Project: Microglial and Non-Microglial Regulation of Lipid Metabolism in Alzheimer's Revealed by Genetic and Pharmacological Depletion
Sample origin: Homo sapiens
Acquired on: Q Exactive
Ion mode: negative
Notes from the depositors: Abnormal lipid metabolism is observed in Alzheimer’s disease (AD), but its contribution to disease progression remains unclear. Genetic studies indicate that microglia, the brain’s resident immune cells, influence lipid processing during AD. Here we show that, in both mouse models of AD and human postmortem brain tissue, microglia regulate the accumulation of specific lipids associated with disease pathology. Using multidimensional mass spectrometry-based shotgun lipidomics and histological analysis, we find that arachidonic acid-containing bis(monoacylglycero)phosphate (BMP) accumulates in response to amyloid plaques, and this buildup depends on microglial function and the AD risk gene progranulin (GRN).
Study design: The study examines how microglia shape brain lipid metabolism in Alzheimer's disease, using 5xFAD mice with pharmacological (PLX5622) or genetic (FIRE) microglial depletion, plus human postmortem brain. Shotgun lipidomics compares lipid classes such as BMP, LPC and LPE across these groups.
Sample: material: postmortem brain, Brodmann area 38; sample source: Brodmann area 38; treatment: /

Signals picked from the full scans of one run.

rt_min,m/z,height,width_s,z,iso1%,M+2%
1.18,724.522,1.2e5,4,-,-,-
1.19,686.470,2.4e6,3,-,-,-
1.19,750.537,1.4e6,3,1,58,16
1.19,766.532,1.3e6,3,1,50,8
1.19,726.537,1.2e6,3,1,48,-
1.19,748.520,9.1e5,3,1,51,-
1.19,774.536,8.6e5,3,-,-,-
1.19,776.553,8.4e5,3,1,45,-
1.19,700.521,6.3e5,3,1,37,-
1.19,833.511,5.7e5,43,-,-,-
1.19,792.549,3.4e5,14,1,48,-
1.19,762.499,3.2e5,3,-,-,-
1.19,744.548,2.7e5,3,1,59,-
1.19,728.555,2.6e5,3,1,57,-
1.19,772.519,2.2e5,3,-,-,-
1.19,730.496,2.1e5,3,-,-,-
1.19,722.506,2.0e5,3,-,-,-
1.19,754.568,1.8e5,5,1,45,-
1.19,716.517,1.7e5,9,1,72,-
1.19,743.535,1.6e5,4,-,-,-
1.19,747.490,1.5e5,10,-,-,-
1.19,773.547,1.4e5,3,-,-,-
1.19,797.543,1.2e5,3,-,-,-
1.19,771.387,1.2e5,5,-,-,-
1.19,822.594,1.1e5,8,-,-,-
1.28,791.533,2.9e5,4,-,-,-
1.31,788.573,1.1e5,7,-,-,-
1.33,918.655,2.9e5,13,-,-,-
1.33,889.570,1.9e5,36,-,-,-
1.33,752.507,1.3e5,8,-,-,-
1.33,760.981,1.3e5,7,-,-,-
1.33,819.530,1.2e5,5,-,-,-
1.33,698.464,1.1e5,4,-,-,-
1.33,843.510,1.1e5,5,-,-,-
1.33,700.981,9.5e4,2,-,-,-
1.33,678.459,9.5e4,12,-,-,-
1.36,788.574,1.1e5,12,-,-,-
1.36,721.495,1.1e5,5,-,-,-
1.36,715.500,1.1e5,7,-,-,-
1.42,922.648,1.1e5,10,-,-,-
1.43,780.524,9.4e4,5,-,-,-
1.53,619.410,1.5e6,18,-,-,-
1.53,572.303,9.3e5,17,-,-,-
1.53,888.558,4.7e5,24,-,-,-
1.53,736.479,4.7e5,4,-,-,-
1.53,726.997,4.5e5,16,-,-,-
1.53,749.488,4.5e5,18,-,-,-
1.53,735.472,2.8e5,6,-,-,-
1.53,859.524,2.6e5,11,-,-,-
1.53,723.974,2.5e5,17,-,-,-
1.53,761.487,2.4e5,10,-,-,-
1.53,823.525,1.7e5,23,-,-,-
1.53,772.542,1.7e5,18,-,-,-
1.53,869.546,1.6e5,10,-,-,-
1.53,784.507,1.5e5,7,-,-,-
1.53,866.497,1.4e5,4,-,-,-
1.53,714.996,1.3e5,15,-,-,-
1.53,760.480,1.1e5,6,-,-,-
1.53,844.599,1.0e5,17,-,-,-
1.53,603.317,1.0e5,2,-,-,-
1.53,701.486,1.0e5,7,-,-,-
1.53,700.478,1.0e5,27,-,-,-
1.53,753.011,9.9e4,7,-,-,-
1.53,845.638,9.3e4,8,-,-,-
1.53,915.581,9.0e4,14,-,-,-
1.54,740.506,1.7e5,16,-,-,-
1.54,854.575,9.9e4,10,-,-,-
1.54,771.530,9.2e4,12,-,-,-
1.56,700.521,4.1e5,4,-,-,-
1.56,791.532,3.8e5,2,-,-,-
1.56,779.572,3.0e5,7,-,-,-
1.56,746.506,1.9e5,5,-,-,-
1.56,728.554,1.7e5,5,1,54,-
1.57,762.498,2.0e5,13,-,-,-
1.57,673.475,1.3e5,7,-,-,-
1.57,788.571,1.2e5,5,-,-,-
1.57,860.585,9.5e4,13,-,-,-
1.61,921.645,3.5e5,13,-,-,-
1.61,788.499,1.7e5,47,-,-,-
1.61,551.950,1.2e5,14,-,-,-
1.61,893.529,9.3e4,14,-,-,-
1.62,892.637,2.1e5,5,-,-,-
1.63,748.981,3.2e5,16,-,-,-
1.63,918.655,2.2e5,17,-,-,-
1.63,806.491,1.6e5,10,-,-,-
1.63,818.526,1.6e5,18,-,-,-
1.63,956.915,1.3e5,9,-,-,-
1.63,863.602,9.2e4,4,-,-,-
1.64,692.936,7.9e5,14,-,-,-
1.64,659.941,6.9e5,18,1,9,-
1.64,791.549,5.7e5,7,-,-,-
1.64,904.646,5.6e5,23,-,-,-
1.64,675.935,5.2e5,13,-,-,-
1.64,750.996,4.9e5,10,2,58,-
1.64,835.559,4.6e5,20,-,-,-
1.64,875.921,4.5e5,15,-,-,-
1.64,893.613,3.8e5,18,-,-,-
1.64,925.917,3.7e5,17,-,-,-
1.64,876.616,3.3e5,13,-,-,-
1.64,942.918,3.2e5,14,-,-,-
1.64,810.557,2.7e5,12,1,63,-
1.64,634.942,2.3e5,14,-,-,-
1.64,693.439,2.2e5,17,-,-,-
1.64,844.635,1.9e5,4,-,-,-
1.64,819.510,1.8e5,7,-,-,-
1.64,658.376,1.7e5,15,-,-,-
1.64,846.521,1.6e5,6,-,-,-
1.64,676.437,1.5e5,10,-,-,-
1.64,788.575,1.4e5,4,-,-,-
1.64,811.891,1.3e5,5,-,-,-
1.64,629.369,1.3e5,10,-,-,-
1.64,859.421,1.3e5,14,-,-,-
1.64,860.934,1.3e5,9,-,-,-
1.64,791.932,1.2e5,7,-,-,-
1.64,574.952,1.2e5,17,-,-,-
1.64,796.508,1.2e5,10,-,-,-
1.64,870.615,1.2e5,18,-,-,-
1.64,726.365,1.1e5,9,-,-,-
1.64,809.425,1.1e5,16,-,-,-
1.64,678.398,1.1e5,6,-,-,-
1.64,942.799,1.0e5,24,-,-,-
1.64,761.894,1.0e5,6,-,-,-
1.64,747.490,9.7e4,12,-,-,-
1.64,678.459,9.6e4,26,-,-,-
1.64,593.404,9.0e4,4,-,-,-
1.65,742.933,7.3e5,14,-,-,-
1.65,792.929,6.3e5,16,-,-,-
1.65,626.945,3.9e5,14,-,-,-
1.65,786.560,3.8e5,21,-,-,-
1.65,625.938,3.8e5,11,-,-,-
1.65,758.926,2.4e5,12,-,-,-
1.65,580.958,2.2e5,17,-,-,-
1.65,812.572,2.2e5,13,-,-,-
1.65,690.939,2.1e5,6,-,-,-
1.65,683.588,2.0e5,9,-,-,-
1.65,680.951,1.8e5,16,-,-,-
1.65,590.946,1.7e5,14,-,-,-
1.65,576.443,1.6e5,9,-,-,-
1.65,708.931,1.6e5,12,-,-,-
1.65,684.580,1.3e5,7,-,-,-
1.65,736.434,1.2e5,9,-,-,-
1.65,990.916,1.2e5,18,-,-,-
1.65,752.508,1.1e5,17,-,-,-
1.65,740.935,9.9e4,8,-,-,-
1.65,782.491,9.8e4,9,-,-,-
1.65,760.981,9.8e4,12,-,-,-
1.66,592.943,8.6e5,17,-,-,-
1.66,958.912,3.4e5,14,-,-,-
1.66,560.449,2.6e5,12,-,-,-
1.66,608.947,2.3e5,10,-,-,-
1.66,641.942,1.7e5,16,-,-,-
1.66,645.906,1.5e5,7,-,-,-
1.66,577.450,1.5e5,7,-,-,-
1.66,575.952,1.4e5,17,-,-,-
1.66,627.446,1.3e5,11,-,-,-
1.66,778.895,1.1e5,13,-,-,-
1.66,993.416,9.9e4,13,-,-,-
1.67,992.914,2.8e5,14,-,-,-
1.67,776.430,2.1e5,9,-,-,-
1.67,859.926,2.0e5,14,-,-,-
1.67,618.443,1.2e5,7,-,-,-
1.67,672.875,9.7e4,18,-,-,-
1.68,746.506,1.8e5,6,-,-,-
1.69,808.923,3.2e5,13,-,-,-
1.69,678.902,1.1e5,13,-,-,-
1.69,625.949,1.0e5,5,-,-,-
1.70,559.948,1.1e6,16,-,-,-
1.70,892.922,3.9e5,16,-,-,-
1.70,858.919,3.3e5,12,-,-,-
1.70,710.439,2.2e5,13,-,-,-
1.70,883.919,1.0e5,16,-,-,-
1.71,642.940,9.8e5,15,-,-,-
1.71,775.928,5.7e5,16,-,-,-
1.71,867.587,4.7e5,23,1,27,16
1.71,584.946,3.0e5,15,-,-,-
1.71,975.913,2.9e5,13,1,37,-
1.71,593.445,2.7e5,4,-,-,-
1.71,717.935,2.5e5,12,-,-,-
1.71,859.524,2.3e5,7,-,-,-
1.71,810.557,2.2e5,17,-,-,-
1.71,564.339,2.0e5,18,-,-,-
1.71,826.427,1.8e5,14,-,-,-
1.71,726.433,1.8e5,12,-,-,-
1.71,564.274,1.7e5,12,-,-,-
1.71,893.423,1.5e5,4,-,-,-
1.71,900.918,1.4e5,6,-,-,-
1.71,600.941,1.2e5,9,-,-,-
1.71,595.381,1.1e5,7,-,-,-
1.71,599.523,1.0e5,11,-,-,-
1.71,695.903,9.9e4,10,-,-,-
1.71,708.940,9.7e4,13,-,-,-
1.71,668.440,9.5e4,12,-,-,-
1.71,711.898,9.5e4,14,-,-,-
1.71,828.891,9.2e4,12,-,-,-
1.72,725.931,5.0e5,15,-,-,-
1.72,908.916,3.6e5,10,1,39,-
1.72,610.446,3.1e5,9,-,-,-
1.72,941.913,2.1e5,9,-,-,-
1.72,767.931,1.8e5,9,-,-,-
1.72,760.435,1.8e5,4,-,-,-
